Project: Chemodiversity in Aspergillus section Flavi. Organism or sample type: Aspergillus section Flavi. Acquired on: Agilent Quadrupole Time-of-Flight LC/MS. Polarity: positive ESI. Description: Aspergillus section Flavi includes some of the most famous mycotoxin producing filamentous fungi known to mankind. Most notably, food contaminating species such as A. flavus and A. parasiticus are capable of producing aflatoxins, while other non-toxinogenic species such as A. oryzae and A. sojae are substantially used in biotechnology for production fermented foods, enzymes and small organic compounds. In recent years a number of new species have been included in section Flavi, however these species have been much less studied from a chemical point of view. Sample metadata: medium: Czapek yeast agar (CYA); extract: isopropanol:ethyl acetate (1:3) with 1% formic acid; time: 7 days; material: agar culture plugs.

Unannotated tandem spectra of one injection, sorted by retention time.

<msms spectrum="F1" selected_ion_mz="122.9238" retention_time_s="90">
<mz_values>107.072 97.025</mz_values>
<intensity_values>100 55</intensity_values>
</msms>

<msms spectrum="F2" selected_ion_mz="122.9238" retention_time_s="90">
<mz_values>81.936 121.092 58.066</mz_values>
<intensity_values>100 11 6</intensity_values>
</msms>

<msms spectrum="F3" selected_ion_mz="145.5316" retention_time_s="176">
<mz_values>104.008 125.019 111.022 62.982 88.995 105.014 128.069 126.960</mz_values>
<intensity_values>100 26 18 18 13 7 6 6</intensity_values>
</msms>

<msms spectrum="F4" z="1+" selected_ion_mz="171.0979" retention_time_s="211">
<mz_values>44.962 53.939 70.979 54.947 72.935 60.985 42.032 114.951 44.993</mz_values>
<intensity_values>100 50 42 42 32 31 25 9 6</intensity_values>
</msms>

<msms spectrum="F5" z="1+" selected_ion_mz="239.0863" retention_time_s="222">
<mz_values>43.017 123.004 86.992 145.008 121.008 151.035 125.071 129.001</mz_values>
<intensity_values>100 93 11 9 6 4 4 4</intensity_values>
</msms>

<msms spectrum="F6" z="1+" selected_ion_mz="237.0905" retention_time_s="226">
<mz_values>102.996 121.008 43.018 78.996 145.007 106.991 177.069</mz_values>
<intensity_values>100 47 31 16 12 10 5</intensity_values>
</msms>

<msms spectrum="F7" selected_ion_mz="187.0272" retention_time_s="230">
<mz_values>98.975 124.951 187.025 140.994 111.050 114.924 124.024 57.069 110.008</mz_values>
<intensity_values>100 28 21 21 13 12 9 9 9</intensity_values>
</msms>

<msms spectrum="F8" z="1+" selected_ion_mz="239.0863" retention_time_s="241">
<mz_values>43.017 123.004 86.993 68.982 122.095 149.027 61.027 104.991 127.034</mz_values>
<intensity_values>100 63 18 10 10 8 6 5 4</intensity_values>
</msms>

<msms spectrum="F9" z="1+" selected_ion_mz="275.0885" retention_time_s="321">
<mz_values>257.079 192.939 148.950 40.969 166.968 155.117</mz_values>
<intensity_values>100 59 23 15 6 6</intensity_values>
</msms>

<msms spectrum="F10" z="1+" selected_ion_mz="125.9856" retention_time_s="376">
<mz_values>40.969</mz_values>
<intensity_values>100</intensity_values>
</msms>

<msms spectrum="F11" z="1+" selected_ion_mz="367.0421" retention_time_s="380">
<mz_values>84.960 171.980 125.023 215.010 134.955 56.964 120.996 43.053 164.985 230.994 240.037 228.029 219.098 349.975 215.061 85.008 84.992</mz_values>
<intensity_values>100 96 76 74 72 62 55 46 31 29 21 19 15 10 7 6 5</intensity_values>
</msms>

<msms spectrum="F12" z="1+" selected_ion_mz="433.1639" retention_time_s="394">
<mz_values>236.059 193.054 218.049 152.986 122.974 175.044 178.989 179.997</mz_values>
<intensity_values>100 25 23 10 7 6 5 5</intensity_values>
</msms>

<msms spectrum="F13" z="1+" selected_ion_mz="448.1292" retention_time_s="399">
<mz_values>392.066 448.129 186.221</mz_values>
<intensity_values>100 40 27</intensity_values>
</msms>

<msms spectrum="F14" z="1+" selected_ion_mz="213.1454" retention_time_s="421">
<mz_values>84.960 144.058 122.948 174.878 56.965 106.954 40.969 122.848 41.044 144.083 55.934 144.104</mz_values>
<intensity_values>100 65 53 51 45 41 18 15 15 12 6 5</intensity_values>
</msms>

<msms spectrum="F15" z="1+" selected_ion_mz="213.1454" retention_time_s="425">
<mz_values>84.959 169.078 126.045 55.934 68.049 121.047</mz_values>
<intensity_values>100 95 56 31 29 26</intensity_values>
</msms>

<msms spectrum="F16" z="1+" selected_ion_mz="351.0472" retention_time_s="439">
<mz_values>307.026 249.042 189.053 263.031 275.021 246.012 291.011 68.996 70.064 259.740 351.043 238.277</mz_values>
<intensity_values>100 92 81 56 53 45 42 40 35 14 11 7</intensity_values>
</msms>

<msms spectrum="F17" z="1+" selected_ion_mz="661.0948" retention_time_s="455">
<mz_values>335.052 349.032 661.096</mz_values>
<intensity_values>100 45 25</intensity_values>
</msms>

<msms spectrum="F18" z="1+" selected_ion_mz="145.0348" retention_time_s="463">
<mz_values>62.982 104.009 62.929 43.016</mz_values>
<intensity_values>100 26 20 5</intensity_values>
</msms>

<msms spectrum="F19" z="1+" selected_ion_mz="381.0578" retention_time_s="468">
<mz_values>138.045 227.036 214.062 237.108 270.890 214.089 311.706</mz_values>
<intensity_values>100 96 54 33 16 8 5</intensity_values>
</msms>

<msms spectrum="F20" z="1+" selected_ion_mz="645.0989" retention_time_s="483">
<mz_values>334.044 305.042 335.052 333.037 316.035 69.069 304.033 645.101 387.788</mz_values>
<intensity_values>100 33 32 21 11 11 11 9 6</intensity_values>
</msms>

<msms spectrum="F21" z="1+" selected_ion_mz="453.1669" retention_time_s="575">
<mz_values>453.167 174.053 276.895 334.862 317.148 370.881 342.113 276.914 451.137 451.033 363.008</mz_values>
<intensity_values>100 10 9 7 5 5 3 2 1 1 1</intensity_values>
</msms>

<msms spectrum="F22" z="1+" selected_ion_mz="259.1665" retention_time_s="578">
<mz_values>132.687 55.764 79.598 146.910</mz_values>
<intensity_values>100 98 57 46</intensity_values>
</msms>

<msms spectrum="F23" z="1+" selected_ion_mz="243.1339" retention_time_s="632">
<mz_values>69.961 140.061 160.762</mz_values>
<intensity_values>100 70 16</intensity_values>
</msms>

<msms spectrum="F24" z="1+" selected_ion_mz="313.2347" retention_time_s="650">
<mz_values>57.935 55.934 223.131 149.949 248.885 306.350</mz_values>
<intensity_values>100 57 55 39 34 28</intensity_values>
</msms>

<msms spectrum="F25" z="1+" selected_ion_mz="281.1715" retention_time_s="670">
<mz_values>79.055 84.959 43.054 183.090 121.007 179.034 103.052 254.075 84.998</mz_values>
<intensity_values>100 86 59 54 35 27 20 12 4</intensity_values>
</msms>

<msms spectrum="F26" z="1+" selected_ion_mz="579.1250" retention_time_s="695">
<mz_values>253.047 579.126 349.068</mz_values>
<intensity_values>100 40 13</intensity_values>
</msms>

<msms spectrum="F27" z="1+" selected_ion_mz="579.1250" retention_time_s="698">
<mz_values>253.047 579.125 349.066</mz_values>
<intensity_values>100 29 17</intensity_values>
</msms>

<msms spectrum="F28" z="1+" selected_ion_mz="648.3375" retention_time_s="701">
<mz_values>270.112 165.103 72.081 136.075 146.059 245.128 174.054 216.102 199.141 443.224 248.155 120.044 349.154 292.116 300.135 535.278 268.100 450.194 175.136 459.220 287.140 559.251 485.273 242.116 190.119 254.152 466.236 171.146</mz_values>
<intensity_values>100 96 92 86 77 59 56 55 53 41 41 40 36 36 36 34 34 33 32 31 31 29 28 28 28 26 26 25</intensity_values>
</msms>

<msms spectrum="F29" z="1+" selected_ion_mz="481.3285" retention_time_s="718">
<mz_values>481.334 223.148 463.383 62.059 221.077</mz_values>
<intensity_values>100 97 53 35 17</intensity_values>
</msms>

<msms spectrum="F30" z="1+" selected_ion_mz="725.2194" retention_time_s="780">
<mz_values>581.105 725.217 582.105 468.166</mz_values>
<intensity_values>100 24 10 5</intensity_values>
</msms>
